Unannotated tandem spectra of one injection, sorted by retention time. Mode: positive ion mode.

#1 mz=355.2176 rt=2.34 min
major (over 25%): 295.1950; 313.2051 | minor (up to 25%): 355.2206

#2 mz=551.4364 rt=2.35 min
major (over 25%): 295.1948; 313.2063; 534.2890; 551.4357 | minor (up to 25%): 119.0854; 120.0901; 237.1632; 238.1668; 356.2838; 414.1881; 491.2352

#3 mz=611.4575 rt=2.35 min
major (over 25%): 295.1947; 551.4343 | minor (up to 25%): 313.2070; 355.2152; 373.2193; 558.4498; 569.4571; 576.4662; 594.4703; 611.4514

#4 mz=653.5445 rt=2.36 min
major (over 25%): 653.5463 | minor (up to 25%): 59.0626; 184.0791; 259.1732; 295.1922; 296.2013; 313.2063; 314.2086; 337.2128; 356.2165; 459.3426; 489.2253; 551.4354; 552.4387; 570.4391; 573.4482; 593.2031; 593.3834; 595.4027; 612.4363; 633.4266

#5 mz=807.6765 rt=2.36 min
major (over 25%): 295.1953; 551.4319; 807.6708 | minor (up to 25%): 313.2056; 489.2255; 490.2231; 491.2154; 491.2400; 551.2295; 569.4390; 613.4282; 687.3413; 747.3772; 747.4361; 747.4689

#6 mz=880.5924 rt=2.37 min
major (over 25%): 531.2737; 548.3003 | minor (up to 25%): 307.1183; 333.2957; 350.3254; 397.2001; 411.1841; 880.5827

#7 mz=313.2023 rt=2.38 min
major (over 25%): 91.0556; 149.0232; 295.1938 | minor (up to 25%): 59.0634; 205.0842

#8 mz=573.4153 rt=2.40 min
major (over 25%): 195.0374; 453.1852 | minor (up to 25%): 256.9661; 317.1852; 454.1922; 471.1987; 513.1965; 513.3223; 537.4360; 555.4453

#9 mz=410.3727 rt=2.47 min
major (over 25%): 59.0628; 149.0237; 393.2296; 410.3723 | minor (up to 25%): 71.0861; 113.1335; 167.0347; 261.1502; 279.1541; 328.2302; 336.1838; 393.2762; 393.3262

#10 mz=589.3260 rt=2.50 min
major (over 25%): 589.3269 | minor (up to 25%): 59.0624; 119.0863; 306.2431; 395.0680; 547.3522; 572.4424; 587.5101

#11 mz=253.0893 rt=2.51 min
major (over 25%): 59.0628; 116.9680; 195.0359 | minor (up to 25%): 134.9787; 253.0869

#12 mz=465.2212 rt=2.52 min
major (over 25%): 235.1499; 331.1450 | minor (up to 25%): 119.0863; 220.1229; 223.1465; 225.0625; 237.1685; 281.1073; 313.1360; 347.3151; 361.2031; 405.2042

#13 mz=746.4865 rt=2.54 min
major (over 25%): 599.3159; 617.3311; 746.4827 | minor (up to 25%): 149.0528; 184.0728; 219.1710; 267.1227; 304.0738; 321.1300; 323.1872; 339.1491; 377.1960; 395.2004; 395.2156; 415.1723; 451.2695; 463.9822; 471.2260; 471.2491; 487.2012; 505.2005; 527.2963; 543.2656; 546.3475; 561.2636; 561.2846; 599.3401; 626.4493; 626.4745; 655.3846; 673.3939; 673.4248; 686.4512; 686.4735; 711.4396; 729.4470

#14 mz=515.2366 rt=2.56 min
major (over 25%): 515.2369 | minor (up to 25%): 146.8746; 148.8915; 217.0186; 232.9850; 250.9952; 319.1978; 321.2086; 395.1163; 431.1418; 501.3700; 513.6009

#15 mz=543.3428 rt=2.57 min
major (over 25%): 543.3464 | minor (up to 25%): 86.0961; 104.1092; 125.0018; 162.9479; 163.0172; 180.9563; 181.0265; 184.0729; 192.9555; 240.0979; 290.9326; 321.2108; 321.2366; 323.2259; 328.2062; 341.2421; 341.2968; 341.3132; 373.1988; 379.2501; 379.2794; 423.1627; 447.2118; 447.2877; 453.2638; 459.2093; 459.2211; 477.2118; 477.2210; 490.4337; 503.2379; 506.2945; 506.3565; 513.8135; 526.4594

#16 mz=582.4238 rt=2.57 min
major (over 25%): 524.3708 | minor (up to 25%): 184.0737; 506.3622; 582.4263

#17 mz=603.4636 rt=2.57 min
major (over 25%): 321.2106; 603.4639 | minor (up to 25%): 339.2224

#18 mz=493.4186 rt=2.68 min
major (over 25%): 420.2386; 476.3029; 493.4203 | minor (up to 25%): 59.0629; 116.9681; 195.0361; 251.0410; 252.0504; 252.0582; 299.1813; 307.1093; 308.1084; 313.2104; 345.2103; 363.1714; 364.1581; 364.1793; 413.3219; 433.0223; 433.2336; 434.2826; 437.2352; 457.1951; 457.3581; 475.2885

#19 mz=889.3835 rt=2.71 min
major (over 25%): 195.0366; 253.0887; 695.3554 | minor (up to 25%): 59.0623; 889.3834

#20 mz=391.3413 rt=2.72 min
major (over 25%): 133.0851; 149.0237; 167.0328; 195.1240 | minor (up to 25%): 89.0614; 116.9698; 151.0964; 177.1101; 195.0415; 197.0392; 207.0977; 251.0492

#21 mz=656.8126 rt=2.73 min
major (over 25%): 583.2513; 637.3032; 639.3141 | minor (up to 25%): 526.1858; 527.1875; 581.2450; 582.2492; 640.3165; 654.3327; 656.8126

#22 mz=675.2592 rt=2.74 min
major (over 25%): 528.3052; 546.3143; 675.2617 | minor (up to 25%): 163.1111; 267.1231; 268.1281; 323.1864; 324.1884; 380.2558; 415.1791; 416.1801; 433.1888; 434.1882; 471.2412; 472.2423; 489.2471; 490.2527; 527.3029; 545.3056; 581.2324; 584.3687; 602.3822; 637.3164; 640.4211; 657.4273; 658.4325; 658.4542

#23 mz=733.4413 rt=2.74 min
major (over 25%): 733.4438 | minor (up to 25%): 59.0626; 97.0759; 377.1987; 403.2004; 581.2273; 637.3151; 673.4387; 673.4790

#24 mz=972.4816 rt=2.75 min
major (over 25%): 637.3062; 654.3306 | minor (up to 25%): 581.2432; 972.4821

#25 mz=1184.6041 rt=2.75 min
major (over 25%): 531.2750; 1184.6005 | minor (up to 25%): 397.1989; 548.3046; 637.3036; 854.3107

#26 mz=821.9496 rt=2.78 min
major (over 25%): 637.3036; 659.2864 | minor (up to 25%): 581.2414; 654.3315; 656.8088; 821.9391

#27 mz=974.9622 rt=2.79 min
major (over 25%): 637.3019; 659.2861; 974.9585 | minor (up to 25%): 581.2427; 638.3100; 639.3097; 654.3267; 966.4470

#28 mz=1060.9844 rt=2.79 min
major (over 25%): 195.0351; 637.3036; 831.3308 | minor (up to 25%): 534.3822; 581.2382; 654.3310; 919.9464

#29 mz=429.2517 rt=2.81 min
major (over 25%): 295.1947; 429.2534 | minor (up to 25%): 313.2074; 369.2347

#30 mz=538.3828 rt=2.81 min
major (over 25%): 184.0720; 538.3837 | minor (up to 25%): 104.1097; 119.0827; 195.0397; 281.0482; 387.2567; 467.3754; 503.4092; 505.1219; 520.3722; 520.4257; 521.3281; 521.4201; 521.4462

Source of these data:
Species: Homo sapiens
Clinical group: bipolar disorder (type I)
Method: positive mode QTOF
Material: fasted plasma
Project: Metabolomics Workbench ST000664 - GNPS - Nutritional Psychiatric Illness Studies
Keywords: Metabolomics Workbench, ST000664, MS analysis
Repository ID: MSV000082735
